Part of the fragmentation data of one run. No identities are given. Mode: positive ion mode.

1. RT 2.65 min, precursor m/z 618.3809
(88.0818,2%) (88.1125,21%)
(119.0833,2%) (292.2028,1%)
(337.2327,1%) (338.2332,3%)
(339.2509,3%) (340.2558,1%)
(397.1903,1%) (531.2748,9%)
(558.3570,1%) (618.3782,100%)

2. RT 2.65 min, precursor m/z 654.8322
(337.0233,5%) (393.0865,5%)
(394.0901,1%) (469.1177,3%)
(525.1796,15%) (526.1851,8%)
(581.2435,47%) (582.2475,33%)
(637.3060,83%) (638.3098,100%)
(654.8306,2%)

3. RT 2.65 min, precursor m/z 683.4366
(163.1075,3%) (163.1167,5%)
(219.1725,38%) (292.2101,7%)
(293.2046,7%) (336.1120,6%)
(428.1829,3%) (442.1550,7%)
(498.2050,7%) (498.2303,6%)
(553.2510,2%) (554.2716,10%)
(554.2953,4%) (554.3138,4%)
(581.2305,2%) (581.2619,7%)
(582.2532,13%) (623.3385,9%)
(637.3004,6%) (638.3262,20%)
(642.3066,13%) (642.3401,6%)
(660.3303,3%) (683.4440,100%)

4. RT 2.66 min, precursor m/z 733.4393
(59.0599,1%) (59.0652,1%)
(97.0764,14%) (184.0777,2%)
(547.3277,1%) (553.2526,1%)
(613.4520,4%) (673.1862,1%)
(673.3621,1%) (675.2477,1%)
(692.4379,4%) (716.5533,2%)
(731.0760,2%) (733.4467,100%)

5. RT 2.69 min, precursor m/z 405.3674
(59.0614,26%) (302.1491,2%)
(347.2385,3%) (361.2106,4%)
(387.3284,2%) (405.3706,100%)

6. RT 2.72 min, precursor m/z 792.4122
(119.0855,4%) (133.0629,2%)
(177.0900,13%) (235.0972,1%)
(251.1235,1%) (253.1562,1%)
(261.1107,2%) (297.1479,1%)
(329.1338,1%) (341.1309,1%)
(353.1695,1%) (355.1656,1%)
(371.1642,1%) (373.1672,1%)
(387.1507,2%) (447.2121,8%)
(489.2308,1%) (507.2444,7%)
(554.2595,1%) (581.2988,1%)
(623.3065,2%) (623.3281,3%)
(625.2650,1%) (641.3130,29%)
(655.2898,1%) (688.3829,1%)
(732.1835,3%) (751.2723,1%)
(775.3896,36%) (789.8396,1%)
(792.4091,100%)

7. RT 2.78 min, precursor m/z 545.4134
(59.0617,5%) (144.9510,1%)
(229.0061,1%) (321.2534,3%)
(418.3799,3%) (435.1653,3%)
(527.4033,1%) (527.4260,7%)
(527.4811,3%) (528.3463,2%)
(545.4180,100%)

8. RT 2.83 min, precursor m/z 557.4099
(71.0856,1%) (89.0602,3%)
(107.0467,2%) (131.0815,2%)
(133.0872,5%) (141.0753,2%)
(159.0804,10%) (160.0853,6%)
(175.0181,3%) (177.1116,4%)
(219.1730,3%) (221.1375,2%)
(231.0768,3%) (232.0771,2%)
(254.1223,3%) (269.2880,1%)
(301.1466,2%) (372.2327,1%)
(397.2446,1%) (428.2780,1%)
(484.1956,10%) (497.1953,1%)
(521.4379,1%) (521.4513,1%)
(539.3501,1%) (539.4264,3%)
(539.4550,1%) (540.2594,100%)
(540.3234,2%) (548.8988,16%)
(549.4029,4%) (557.4178,50%)

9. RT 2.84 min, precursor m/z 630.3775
(59.0639,1%) (83.0928,2%)
(100.1131,9%) (111.0440,1%)
(119.0850,8%) (177.0901,1%)
(219.0984,1%) (263.1250,1%)
(307.1022,1%) (307.1201,2%)
(397.1985,13%) (411.2025,1%)
(496.1761,1%) (506.8564,1%)
(526.2632,1%) (527.2188,1%)
(531.2746,38%) (595.4935,2%)
(613.4701,1%) (613.5156,1%)
(630.3792,100%)

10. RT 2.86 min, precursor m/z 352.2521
(59.0683,3%) (74.0984,100%)
(88.1117,6%) (128.9524,2%)
(279.0930,14%) (335.1922,7%)
(352.2480,69%)

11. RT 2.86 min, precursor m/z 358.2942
(59.0618,1%) (81.0727,1%)
(87.0459,10%) (88.1122,1%)
(97.1034,1%) (123.1200,1%)
(125.1368,1%) (128.9532,1%)
(152.0647,1%) (154.9357,1%)
(165.0779,1%) (177.1265,4%)
(197.1514,1%) (211.1674,1%)
(212.2267,2%) (212.2425,3%)
(214.9499,1%) (215.0182,3%)
(228.0926,3%) (229.0405,4%)
(247.0476,1%) (256.2602,1%)
(256.9657,13%) (256.9873,1%)
(265.0650,6%) (298.2748,19%)
(309.2871,1%) (316.2860,2%)
(340.2931,1%) (340.3647,1%)
(341.0948,43%) (341.2636,1%)
(341.3054,2%) (358.2946,100%)

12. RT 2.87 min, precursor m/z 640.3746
(102.1283,21%) (201.1659,1%)
(204.1033,5%) (343.2376,2%)
(379.2032,1%) (421.2537,10%)
(421.2813,7%) (463.3894,1%)
(539.2419,11%) (554.2637,6%)
(605.5142,4%) (623.5037,4%)
(640.3713,100%)

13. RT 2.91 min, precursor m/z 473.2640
(59.0619,13%) (88.1149,2%)
(413.3326,1%) (420.3924,2%)
(454.8882,1%) (473.2678,100%)

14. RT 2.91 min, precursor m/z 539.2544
(59.0618,1%) (77.0430,1%)
(107.0492,3%) (117.0703,1%)
(121.0619,1%) (129.0678,1%)
(131.0503,1%) (131.0866,4%)
(133.0602,1%) (141.0706,1%)
(144.0543,2%) (145.0639,1%)
(145.0971,1%) (159.0806,23%)
(175.0155,7%) (184.0723,2%)
(224.1717,1%) (231.0796,4%)
(253.1229,4%) (261.1103,2%)
(483.1868,10%) (483.2191,1%)
(504.4206,1%) (521.3826,2%)
(521.4267,1%) (522.3341,2%)
(522.4199,1%) (522.4493,2%)
(539.2578,100%)

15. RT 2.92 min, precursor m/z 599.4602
(59.0620,1%) (59.0688,1%)
(69.0474,1%) (119.0876,1%)
(159.0793,1%) (531.2933,1%)
(539.2537,1%) (539.2767,1%)
(539.3364,1%) (546.5222,1%)
(563.5049,1%) (582.4645,3%)
(599.4661,100%)

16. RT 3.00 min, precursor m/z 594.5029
(223.1736,2%) (243.2026,1%)
(245.2164,1%) (279.2361,6%)
(291.2244,1%) (295.2265,2%)
(333.2737,2%) (371.3252,1%)
(373.3423,1%) (389.3754,2%)
(391.3570,8%) (401.3604,1%)
(403.3677,2%) (405.3723,4%)
(413.3373,1%) (417.3730,1%)
(419.3937,1%) (425.3723,1%)
(429.3700,1%) (433.3741,3%)
(447.3396,2%) (449.3588,2%)
(459.3774,2%) (461.3765,2%)
(463.3618,1%) (477.3902,3%)
(505.4571,2%) (513.4679,1%)
(523.4586,12%) (541.4620,24%)
(553.2570,2%) (559.4756,100%)
(577.4814,70%) (594.5054,31%)

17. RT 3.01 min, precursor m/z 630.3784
(100.1133,8%) (119.0845,6%)
(133.0631,2%) (220.1746,1%)
(237.1674,1%) (263.1265,3%)
(277.1069,1%) (299.2662,1%)
(307.1139,1%) (362.0991,1%)
(397.1938,1%) (397.2067,4%)
(411.1722,1%) (411.1957,1%)
(496.1633,1%) (531.2744,35%)
(545.4276,1%) (570.4131,1%)
(594.4000,1%) (630.3812,100%)

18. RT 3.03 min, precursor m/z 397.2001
(88.1108,39%) (102.1333,10%)
(119.0262,53%) (119.0848,82%)
(133.0650,53%) (135.0786,39%)
(184.0823,14%) (199.1080,7%)
(251.1611,16%) (263.1212,17%)
(263.1301,100%) (301.1497,27%)
(338.9624,19%) (380.3067,30%)

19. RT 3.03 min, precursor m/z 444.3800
(59.0630,36%) (69.0695,1%)
(88.1147,3%) (185.1096,1%)
(185.1270,4%) (255.2329,2%)
(323.2190,1%) (324.2234,9%)
(339.0000,3%) (363.3580,3%)
(372.3846,1%) (377.3006,6%)
(381.3799,12%) (384.2397,5%)
(384.9677,5%) (409.3744,12%)
(426.3561,2%) (426.4115,5%)
(427.3220,4%) (427.3776,9%)
(444.3832,100%)

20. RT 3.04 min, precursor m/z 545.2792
(131.0303,1%) (144.9444,1%)
(165.0268,2%) (183.0407,10%)
(229.0025,28%) (267.1138,2%)
(379.1093,11%) (435.1673,100%)
(545.2797,53%)

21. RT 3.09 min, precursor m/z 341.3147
(59.0628,16%) (62.9800,1%)
(67.0567,1%) (81.0702,2%)
(83.0861,3%) (85.0654,2%)
(85.0792,2%) (91.0566,2%)
(117.0188,1%) (123.1105,3%)
(152.0562,4%) (165.0705,4%)
(166.0786,2%) (167.0837,1%)
(167.1074,1%) (221.2242,2%)
(225.1059,2%) (229.0378,6%)
(239.2359,2%) (245.2273,1%)
(247.0342,1%) (247.0456,2%)
(263.2292,2%) (267.1239,3%)
(280.2727,2%) (280.9643,2%)
(281.0281,2%) (281.2432,1%)
(285.1018,2%) (296.2889,4%)
(301.1409,100%) (309.2853,2%)
(311.2842,2%) (323.2253,45%)
(323.2631,1%) (341.3103,34%)

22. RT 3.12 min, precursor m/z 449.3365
(59.0623,28%) (83.0515,1%)
(104.9928,6%) (117.0103,2%)
(147.0103,1%) (147.0199,2%)
(171.1459,1%) (179.0450,1%)
(229.0926,1%) (243.0185,4%)
(307.2454,1%) (315.2195,3%)
(315.2385,3%) (353.1875,1%)
(361.1087,1%) (367.2815,55%)
(389.2644,22%) (405.2647,3%)
(407.2704,2%) (414.3521,1%)
(417.1663,4%) (431.3445,1%)
(449.3407,100%)

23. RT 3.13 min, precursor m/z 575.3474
(59.0637,5%) (119.0857,2%)
(133.1016,2%) (149.0225,70%)
(150.0268,22%) (175.1121,2%)
(205.0861,40%) (206.0899,24%)
(277.2195,3%) (279.1592,97%)
(279.2477,2%) (280.1629,79%)
(296.1866,9%) (297.1845,8%)
(297.2027,3%) (319.2643,2%)
(387.3566,3%) (389.3505,2%)
(433.3282,5%) (461.3638,4%)
(463.3790,2%) (515.2923,2%)
(521.4304,3%) (539.4547,8%)
(540.4564,1%) (557.4592,57%)
(558.4421,2%) (558.4713,2%)
(575.3451,100%)

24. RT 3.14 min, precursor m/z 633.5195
(59.0626,7%) (103.0892,1%)
(289.1769,1%) (335.1822,1%)
(351.1936,1%) (353.1992,4%)
(353.2266,1%) (513.3334,2%)
(573.3545,1%) (575.3350,2%)
(580.4515,1%) (615.4677,6%)
(616.1536,2%) (616.1788,14%)
(616.3909,3%) (631.4607,1%)
(633.5130,100%)

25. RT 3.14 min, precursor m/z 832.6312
(184.0736,56%) (457.2892,14%)
(488.2310,48%) (488.2409,12%)
(488.3625,32%) (548.1958,11%)
(548.2560,7%) (553.2344,7%)
(554.2424,11%) (649.5159,12%)
(657.3940,20%) (698.4710,21%)
(728.5537,13%) (734.5605,9%)
(772.3900,22%) (772.4590,100%)
(772.4952,83%) (772.5276,50%)
(773.5280,18%) (814.5579,63%)
(815.3351,23%) (815.3674,23%)
(815.5811,21%) (815.6334,18%)
(824.0089,27%)

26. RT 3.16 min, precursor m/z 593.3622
(95.0888,1%) (209.1497,1%)
(251.0458,4%) (261.2309,1%)
(278.2258,1%) (279.2331,3%)
(280.2354,4%) (307.1090,8%)
(339.2562,1%) (363.1731,26%)
(404.3503,1%) (419.2341,18%)
(435.3591,1%) (442.3845,1%)
(452.3853,1%) (473.1429,1%)
(475.2979,13%) (476.3741,1%)
(522.4505,1%) (530.4670,1%)
(533.2631,1%) (533.2761,1%)
(533.3611,2%) (540.4388,3%)
(540.4531,1%) (557.4611,3%)
(558.4521,9%) (558.4779,6%)
(575.3466,1%) (575.4400,1%)
(575.4648,3%) (575.4788,1%)
(576.3424,1%) (576.4724,24%)
(591.4833,2%) (593.3652,100%)

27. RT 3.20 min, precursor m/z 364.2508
(57.0723,3%) (71.0858,3%)
(72.0896,1%) (85.0951,1%)
(95.0885,3%) (96.0888,2%)
(97.1056,1%) (109.0990,3%)
(110.1030,2%) (123.1154,2%)
(124.1155,1%) (139.1417,2%)
(166.1645,1%) (237.2467,1%)
(253.2501,8%) (254.2376,1%)
(254.2588,5%) (255.2575,15%)
(271.2575,4%) (273.2685,5%)
(323.2235,100%) (327.2874,13%)
(328.2898,3%) (328.2988,3%)
(329.2560,2%) (329.2950,94%)
(341.2274,5%) (346.3009,9%)
(347.3059,73%) (364.2507,6%)

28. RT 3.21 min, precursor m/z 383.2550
(301.1403,6%) (323.2253,100%)
(324.2375,1%) (341.2363,5%)
(365.3227,2%) (383.2548,90%)

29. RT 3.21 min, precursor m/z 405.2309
(59.0607,3%) (67.0548,1%)
(81.0692,1%) (253.2547,1%)
(323.2252,100%) (327.2863,2%)
(341.2288,2%) (341.2464,3%)
(345.1961,2%) (345.2178,5%)
(345.2319,3%) (364.2502,15%)
(388.2554,2%) (405.2280,59%)

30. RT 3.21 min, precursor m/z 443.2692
(309.2094,42%) (323.2251,100%)
(324.2231,3%) (327.2308,1%)
(341.2377,5%) (383.2479,26%)
(401.2569,1%)

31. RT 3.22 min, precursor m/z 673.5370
(315.2253,2%) (329.2428,100%)
(367.2818,16%) (389.2600,5%)
(613.4129,1%) (613.5049,7%)
(631.5092,1%) (671.3456,1%)
(673.5347,91%)

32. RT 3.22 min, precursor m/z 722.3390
(104.1125,1%) (141.0708,17%)
(184.0682,4%) (184.0798,1%)
(205.1105,1%) (261.1527,1%)
(290.1899,73%) (306.1854,9%)
(378.1317,3%) (378.2723,2%)
(443.2625,1%) (602.3789,6%)
(705.4810,1%) (719.5563,1%)
(722.3357,100%)

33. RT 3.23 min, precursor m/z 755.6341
(59.0627,6%) (211.0940,1%)
(329.2423,3%) (411.1491,2%)
(411.2419,11%) (443.2432,1%)
(695.4047,2%) (695.5185,11%)
(695.5387,4%) (711.5183,2%)
(755.6302,100%)

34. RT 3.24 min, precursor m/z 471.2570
(59.0619,2%) (59.0680,1%)
(155.1428,1%) (301.1484,1%)
(308.2524,1%) (310.2536,1%)
(327.2965,3%) (328.2531,1%)
(328.2938,15%) (329.2378,2%)
(329.2485,1%) (351.3093,1%)
(372.3702,1%) (386.3506,1%)
(389.2489,1%) (411.2488,2%)
(411.2636,2%) (411.3017,4%)
(413.2365,1%) (413.2665,14%)
(418.3650,1%) (418.3821,4%)
(427.2715,1%) (436.2930,5%)
(436.3849,9%) (454.2824,1%)
(454.3056,3%) (454.3376,1%)
(454.3948,3%) (454.4057,1%)
(471.2590,100%)

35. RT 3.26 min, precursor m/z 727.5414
(309.2084,12%) (323.2269,13%)
(383.2423,5%) (383.2628,1%)
(413.2623,1%) (443.1972,1%)
(443.2690,18%) (443.3074,2%)
(443.3607,1%) (544.4117,2%)
(607.4912,13%) (607.5167,4%)
(665.3983,1%) (667.3455,4%)
(667.5187,100%) (668.5225,3%)
(683.4150,4%) (686.4998,2%)

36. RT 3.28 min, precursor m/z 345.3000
(57.0711,5%) (59.0621,7%)
(69.0714,3%) (71.0874,6%)
(83.0859,3%) (85.1032,5%)
(95.0863,4%) (98.9835,10%)
(109.0973,6%) (149.0932,4%)
(154.0774,3%) (155.0306,8%)
(174.9933,4%) (181.0103,6%)
(215.0240,3%) (229.1016,5%)
(253.2558,26%) (262.9798,10%)
(262.9948,4%) (271.2574,4%)
(271.2638,7%) (277.2146,4%)
(285.1663,50%) (286.1470,5%)
(295.2266,4%) (309.2383,6%)
(327.2014,4%) (327.2473,3%)
(327.2899,100%) (328.0054,3%)
(328.0796,70%) (328.2126,3%)
(328.2905,7%) (328.9994,14%)
(329.0213,4%) (345.2953,52%)

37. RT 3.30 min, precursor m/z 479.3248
(59.0622,22%) (88.0783,1%)
(88.1125,59%) (89.0747,2%)
(89.1160,14%) (149.0235,2%)
(323.2213,2%) (391.2847,2%)
(419.3586,1%) (421.2293,1%)
(433.3953,1%) (443.3899,1%)
(444.3459,1%) (461.3836,1%)
(479.3246,100%)

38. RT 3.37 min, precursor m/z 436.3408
(88.1096,4%) (89.0606,2%)
(149.0241,15%) (167.0338,2%)
(235.0739,9%) (274.9618,1%)
(279.0622,5%) (279.1588,5%)
(334.2689,1%) (335.2218,1%)
(352.1698,6%) (377.1275,40%)
(391.2820,32%) (395.0957,5%)
(401.3430,10%) (418.3641,7%)
(419.3615,3%) (419.3803,5%)
(427.7971,7%) (436.3466,100%)

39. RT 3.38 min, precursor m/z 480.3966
(59.0604,3%) (59.0651,4%)
(60.0665,5%) (88.1118,69%)
(89.1158,31%) (90.0889,3%)
(90.1150,3%) (167.9901,13%)
(167.9987,14%) (177.0971,2%)
(267.1692,6%) (274.8962,1%)
(281.0439,4%) (326.3388,3%)
(338.2003,9%) (399.3617,3%)
(417.3767,5%) (421.2583,5%)
(439.1501,5%) (439.3054,7%)
(445.3521,8%) (445.3705,7%)
(462.2519,19%) (462.3932,13%)
(463.3117,3%) (463.3614,8%)
(463.3893,40%) (478.7871,7%)
(478.8828,7%) (480.4001,100%)

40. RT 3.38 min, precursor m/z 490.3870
(59.0623,2%) (71.0578,1%)
(83.0858,2%) (100.1124,27%)
(185.0805,1%) (204.9832,1%)
(217.1030,3%) (239.2308,1%)
(302.1451,2%) (313.2752,19%)
(318.1212,2%) (391.2881,2%)
(430.0060,1%) (431.2429,4%)
(432.2048,2%) (432.3563,9%)
(432.3780,3%) (455.3426,53%)
(490.3842,100%)

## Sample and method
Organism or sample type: Homo sapiens
Clinical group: Normoglycemic
Method: reversed-phase LC-MS QTOF positive mode
Neuropathy: Neuropathy
Material: plasma
Title: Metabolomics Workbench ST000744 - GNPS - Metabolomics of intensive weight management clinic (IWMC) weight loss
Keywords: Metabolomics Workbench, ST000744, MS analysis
